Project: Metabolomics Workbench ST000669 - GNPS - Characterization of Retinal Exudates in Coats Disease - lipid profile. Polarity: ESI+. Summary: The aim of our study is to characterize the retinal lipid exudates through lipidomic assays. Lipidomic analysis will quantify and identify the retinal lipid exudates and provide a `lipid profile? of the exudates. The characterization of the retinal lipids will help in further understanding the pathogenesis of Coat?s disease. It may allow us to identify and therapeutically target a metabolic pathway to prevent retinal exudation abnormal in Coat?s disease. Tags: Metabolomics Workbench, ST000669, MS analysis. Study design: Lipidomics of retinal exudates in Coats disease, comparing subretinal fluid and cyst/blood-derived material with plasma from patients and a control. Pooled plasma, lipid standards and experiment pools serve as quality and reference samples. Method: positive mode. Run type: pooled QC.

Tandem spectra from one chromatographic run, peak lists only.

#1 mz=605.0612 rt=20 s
strong (>30%): 285.045 336.053 338.050 340.046 391.052 393.051 444.056 445.055 446.052 471.555 499.057
medium (5-30%): 177.042 179.040 283.048 287.044 337.051 339.049 392.050 472.555 497.058 498.056 552.062

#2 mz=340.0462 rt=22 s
strong (>30%): 179.039 181.036
medium (5-30%): 71.037 88.068 176.065 177.042 217.106 224.029 232.043 234.041 285.044 287.049 296.113 323.099
weak (<5%): 88.059 105.087 164.034 173.079 176.030 279.114

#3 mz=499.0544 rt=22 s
strong (>30%): 112.896 135.003 186.993 203.052 207.016 236.882 252.857 262.926 268.991 276.901 299.007 318.770 318.886 382.889 390.701 392.704
medium (5-30%): 104.991 171.022 200.857 212.838 274.792 417.026

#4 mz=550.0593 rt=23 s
strong (>30%): 104.992 140.068 186.999 202.970 244.955 245.959 268.995 270.005 304.122 326.062 344.985 385.909 386.069 388.695 467.926
medium (5-30%): 114.891 272.794 276.898 304.072 390.720 400.898 468.069

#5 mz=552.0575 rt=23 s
strong (>30%): 114.893 186.992 202.968 244.952 247.951 260.924 268.999 284.979 300.945 305.931 411.963 424.960 460.836 469.906 491.968 492.165 493.972 498.857 515.007
medium (5-30%): 112.894 262.916 270.002

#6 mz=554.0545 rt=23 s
strong (>30%): 112.896 114.892 136.938 186.993 226.022 226.104 276.898 390.032 390.120 411.957 411.970 468.759 471.916 493.967 517.845
medium (5-30%): 246.947 262.929 269.002 278.901 332.000 389.986 410.775

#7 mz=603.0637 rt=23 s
strong (>30%): 112.894 262.924 278.890 291.109 299.018 462.847 520.804 559.233 603.061
medium (5-30%): 135.003 136.940 260.929 276.897 298.847 299.001 309.119 335.098 438.972 448.990 460.873 484.881 543.042

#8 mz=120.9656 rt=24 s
strong (>30%): 61.064 79.987
medium (5-30%): 61.032 61.038 67.986

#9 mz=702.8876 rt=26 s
strong (>30%): 276.900 292.876 300.945 316.919 440.910 456.881 522.907 538.880 604.780 702.887
medium (5-30%): 112.896 136.939 218.942 234.917 260.931 284.968 308.852 310.845 464.950 480.929 506.800 562.916

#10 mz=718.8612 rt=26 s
strong (>30%): 276.902 292.875 456.883 538.887 554.849 718.860
medium (5-30%): 112.895 136.939 218.943 234.918 300.945 316.919 440.909 464.950 472.857 480.925 496.903 522.909 562.929 578.905 620.887 659.161

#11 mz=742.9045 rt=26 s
strong (>30%): 300.945 316.920 464.951 480.923 562.928 578.901 742.907
medium (5-30%): 136.940 218.943 234.918 284.972 292.878 382.948 398.924 414.899 496.897 546.954 644.929 660.904
weak (<5%): 202.969 332.893 448.978

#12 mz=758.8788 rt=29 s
strong (>30%): 300.945 316.919 480.925 578.901 758.878
medium (5-30%): 136.940 218.942 234.916 332.891 382.948 398.925 414.893 464.951 496.897 562.928 594.875 660.906
weak (<5%): 284.974 292.876 512.873 676.896

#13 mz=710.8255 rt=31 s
strong (>30%): 136.942 176.873 234.916 236.912 332.886 334.890 356.859 425.135 432.834 453.175 454.826 514.875 552.807 612.844 612.880 650.763 710.820
medium (5-30%): 284.973 318.919 454.167 454.838 512.876

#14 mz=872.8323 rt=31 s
strong (>30%): 425.135 812.797 872.828
medium (5-30%): 176.878 316.920 414.881 496.906 578.895 594.856 594.886 610.867 676.877 692.866 712.848 717.088 752.684 774.750 774.854 774.866 812.662 812.735 812.765

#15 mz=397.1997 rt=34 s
strong (>30%): 119.084 397.203
medium (5-30%): 107.084 117.075 133.065 209.081 254.921 255.117 337.081 338.978
weak (<5%): 136.944 171.124 336.905

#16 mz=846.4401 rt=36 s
strong (>30%): 415.208 432.235
medium (5-30%): 119.085 281.138 846.435
weak (<5%): 135.080

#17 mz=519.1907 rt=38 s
strong (>30%): 437.193
medium (5-30%): 519.197
weak (<5%): 453.169 459.168

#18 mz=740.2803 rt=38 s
strong (>30%): 326.085
medium (5-30%): 453.166 740.290
weak (<5%): 454.172

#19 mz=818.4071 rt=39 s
strong (>30%): 415.212 432.238
medium (5-30%): 119.086 281.139 387.181 404.206 818.410
weak (<5%): 135.080

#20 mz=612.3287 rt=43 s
strong (>30%): 198.127 552.134 612.328
medium (5-30%): 595.159
weak (<5%): 91.054 454.160 539.102

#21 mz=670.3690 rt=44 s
strong (>30%): 167.085 256.168
medium (5-30%): 415.209 432.240 670.367
weak (<5%): 119.085 165.069

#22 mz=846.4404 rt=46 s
strong (>30%): 415.210 432.237
medium (5-30%): 119.086 281.139 846.440
weak (<5%): 135.080

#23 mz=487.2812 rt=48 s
strong (>30%): 487.279
medium (5-30%): 59.063
weak (<5%): 59.084 71.061 73.078 88.113 89.118 119.084 339.036 416.277 416.350 426.868 427.217 434.361 452.338 469.322 469.391 470.246 470.348

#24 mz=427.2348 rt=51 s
strong (>30%): 59.062 427.236
weak (<5%): 262.986 284.183 391.325 410.317

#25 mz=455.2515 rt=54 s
strong (>30%): 59.062 455.252

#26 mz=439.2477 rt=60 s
strong (>30%): 119.085 256.965 261.113 404.339 439.249
medium (5-30%): 121.098 133.065 133.082 214.954 239.155 258.943 305.176 318.976 386.324 387.317 421.330
weak (<5%): 229.121 316.903 338.211 368.292 393.344 403.307

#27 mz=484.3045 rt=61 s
strong (>30%): 88.113 403.354 413.339 431.353 449.358 467.369 484.302
medium (5-30%): 327.201 385.344 389.347 395.332 421.365
weak (<5%): 119.085 133.086 177.111 265.215 277.215 279.230 291.230 317.247 333.275 371.333

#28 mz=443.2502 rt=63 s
strong (>30%): 59.063 272.057 443.246
medium (5-30%): 119.083 301.136 339.004 357.019 360.950 361.149 382.205 382.992 389.336 398.206 425.354 426.206 426.326
weak (<5%): 71.088 91.056 278.970 301.061 415.371 426.283

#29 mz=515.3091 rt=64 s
strong (>30%): 515.309
medium (5-30%): 59.062
weak (<5%): 119.087 394.940 457.272 480.370 497.358 498.250 498.263 498.383 513.674 513.725

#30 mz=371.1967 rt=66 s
strong (>30%): 59.062 371.194
medium (5-30%): 185.130 259.068 268.265 315.136 354.173
weak (<5%): 85.027 145.104

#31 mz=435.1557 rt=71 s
strong (>30%): 435.154
medium (5-30%): 193.014 305.134
weak (<5%): 119.086 165.016 211.022 256.969 312.878 315.163 323.133 323.146 374.930 418.215

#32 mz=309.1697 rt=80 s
strong (>30%): 118.918 133.065 159.113 184.075 221.117 240.095 249.109 253.142
medium (5-30%): 69.034 98.977 105.073 133.096 162.948 169.103 179.100 189.131 192.962 193.116 231.100 256.217 277.179 292.223

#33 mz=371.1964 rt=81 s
strong (>30%): 371.194
medium (5-30%): 59.063 159.020 215.083
weak (<5%): 71.047 83.050 101.056 117.010 147.064 147.119 147.129 165.038 211.049 318.279 336.306 355.062

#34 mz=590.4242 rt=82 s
strong (>30%): 531.247 590.426
medium (5-30%): 247.205 291.231 447.255 573.394
weak (<5%): 104.109 133.086 146.985 165.091 177.110 277.206 335.240 485.351

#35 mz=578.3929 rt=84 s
strong (>30%): 520.339
medium (5-30%): 184.073 451.164 502.331 561.272 578.391

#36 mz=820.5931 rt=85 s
strong (>30%): 542.320 820.595
medium (5-30%): 635.383
weak (<5%): 133.085 177.111 483.250 803.569

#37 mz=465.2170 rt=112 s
strong (>30%): 235.148 331.147
medium (5-30%): 119.083 197.070 220.125 223.150 225.066 237.163 281.110 299.118 313.136 412.330 448.362
weak (<5%): 131.087 145.104 149.048 193.107 430.332

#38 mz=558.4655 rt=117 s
strong (>30%): 225.184 261.206 281.246 299.258 317.268 417.302 505.426 523.434 541.447 558.460
medium (5-30%): 127.111 155.143 175.151 189.164 197.189 207.173 243.197 245.229 263.237 469.390 487.416 540.460

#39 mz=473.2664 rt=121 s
strong (>30%): 473.266
medium (5-30%): 59.062
weak (<5%): 59.080 119.088 146.979 327.285

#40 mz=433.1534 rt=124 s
strong (>30%): 377.089 433.153
medium (5-30%): 215.143 223.051 271.208 279.114 321.027 335.174
weak (<5%): 57.074 147.020 147.115 151.014 159.079 187.109 193.040 205.043 213.163 241.065 243.177 244.996 281.126 416.217

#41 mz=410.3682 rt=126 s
strong (>30%): 59.061 375.319 410.373
medium (5-30%): 59.074 167.027
weak (<5%): 149.025 149.132

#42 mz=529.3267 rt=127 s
strong (>30%): 529.330
medium (5-30%): 104.107 327.293 470.293 492.336 499.790
weak (<5%): 119.083 133.064 133.086 184.074 224.151 327.198 433.204 445.203 473.105 492.363 510.348 512.174 512.201 512.415

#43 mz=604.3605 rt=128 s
strong (>30%): 604.359
medium (5-30%): 74.098 263.127 531.268
weak (<5%): 73.075 116.146 119.087 237.159 397.196 569.403

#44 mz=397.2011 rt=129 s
strong (>30%): 119.086 296.201 397.201
medium (5-30%): 135.082 197.128 263.127 295.196 313.201 314.208 356.225 380.331
weak (<5%): 91.053 133.068 159.118 171.119 256.968 315.167 356.198 374.215

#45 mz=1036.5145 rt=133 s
strong (>30%): 531.272 548.299 1036.505
medium (5-30%): 397.200
weak (<5%): 119.085 411.180

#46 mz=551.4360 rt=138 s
strong (>30%): 295.194 534.286 551.431
medium (5-30%): 119.085 120.088 238.166 313.204 414.194
weak (<5%): 121.092 133.065 309.130 400.210

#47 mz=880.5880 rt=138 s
strong (>30%): 531.274 548.300
medium (5-30%): 119.085 151.097 333.297 350.326 397.200 880.591
weak (<5%): 411.179

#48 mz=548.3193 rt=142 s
strong (>30%): 119.086 531.272
medium (5-30%): 133.065 263.128 397.202 411.179
weak (<5%): 307.117

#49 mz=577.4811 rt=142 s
strong (>30%): 321.211
medium (5-30%): 339.224 391.355 435.343 532.276 541.458 559.467
weak (<5%): 88.113 119.083 279.227 375.358 559.424 559.501

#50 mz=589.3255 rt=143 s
strong (>30%): 589.326
medium (5-30%): 59.062
weak (<5%): 282.248 397.202 443.192 531.153 531.256 572.506 587.433

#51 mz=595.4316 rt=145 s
strong (>30%): 577.485 595.431
medium (5-30%): 279.231 559.468 560.474
weak (<5%): 315.255 316.201 319.259 333.282 350.304 375.364 391.350 405.371 417.338 421.374 435.346 523.454 535.184 535.359 541.456 542.453 578.487

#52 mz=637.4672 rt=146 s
strong (>30%): 321.210 577.451
medium (5-30%): 339.220 381.238 581.244
weak (<5%): 184.074 595.463

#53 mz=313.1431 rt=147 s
strong (>30%): 91.055 149.023 205.083
medium (5-30%): 220.125 239.063 295.192 295.212 295.270 296.193 313.143
weak (<5%): 59.063

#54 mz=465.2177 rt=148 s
strong (>30%): 220.126 235.147 331.142 465.222
medium (5-30%): 119.084 131.086 167.056 197.070 207.113 222.146 223.146 225.062 237.164 281.102 299.118 313.134 361.207 405.200 430.331
weak (<5%): 193.105 195.117 223.158

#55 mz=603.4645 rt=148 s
strong (>30%): 321.209 603.466
medium (5-30%): 339.223

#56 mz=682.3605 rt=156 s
strong (>30%): 682.358
medium (5-30%): 581.240 622.336 637.302
weak (<5%): 337.021 393.085 506.291 525.182 562.326 620.272 651.795 652.307 661.304

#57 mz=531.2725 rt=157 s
strong (>30%): 119.086 531.272
medium (5-30%): 133.066 263.128 307.116 397.201 411.178
weak (<5%): 235.149 243.104

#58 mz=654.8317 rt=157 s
strong (>30%): 581.239 637.300 638.307
medium (5-30%): 337.024 393.086 525.179 582.245
weak (<5%): 469.117 526.182

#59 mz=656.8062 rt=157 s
strong (>30%): 583.248 637.304 639.310
medium (5-30%): 525.178 527.186 581.242 582.241 654.329 656.807
weak (<5%): 337.024 526.183 638.307 640.312

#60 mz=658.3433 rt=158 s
strong (>30%): 585.253 641.313
medium (5-30%): 528.185 529.189 582.246 583.242 584.251 637.304 638.311 639.307 640.313
weak (<5%): 471.127 581.235
